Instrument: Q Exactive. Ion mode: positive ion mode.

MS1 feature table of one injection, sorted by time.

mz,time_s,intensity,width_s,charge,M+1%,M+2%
146.118,200,1.3e5,42,-,-,-
232.081,200,1.2e5,51,-,-,-
360.079,200,9.9e4,17,-,-,-
394.150,200,8.8e4,23,-,-,-
259.062,200,8.3e4,24,-,-,-
300.055,200,6.8e4,18,-,-,-
462.053,200,6.8e4,20,-,-,-
134.060,200,5.1e4,12,-,-,-
371.125,200,5.0e4,11,-,-,-
395.146,202,3.7e5,23,-,-,-
95.060,202,2.0e5,24,-,-,-
457.097,202,1.7e5,27,-,-,-
393.159,202,6.5e4,29,-,-,-
205.082,202,5.9e4,24,-,-,-
432.237,202,5.3e4,20,-,-,-
245.077,203,1.2e5,24,-,-,-
230.066,203,9.5e4,48,-,-,-
171.085,205,2.3e5,24,-,-,-
150.055,205,1.3e5,23,-,-,-
168.066,206,3.5e5,24,-,-,-
174.076,206,2.4e5,41,-,-,-
340.104,206,1.5e5,35,-,-,-
288.076,206,9.7e4,12,-,-,-
227.183,206,7.2e4,26,-,-,-
245.194,206,6.3e4,12,-,-,-
207.017,206,5.9e4,14,-,-,-
116.071,206,5.3e4,26,-,-,-
289.072,208,4.2e5,17,-,-,-
218.102,208,9.9e4,39,-,-,-
497.189,208,7.8e4,24,-,-,-
213.160,208,7.4e4,142,-,-,-
224.128,208,6.2e4,51,-,-,-
219.098,208,5.9e4,27,-,-,-
101.060,208,5.1e4,17,-,-,-
188.128,208,5.0e4,12,-,-,-
439.136,208,4.5e4,15,-,-,-
176.092,209,3.0e5,32,-,-,-
260.076,209,8.4e4,42,-,-,-
156.066,209,5.8e4,35,-,-,-
138.055,209,4.3e4,15,-,-,-
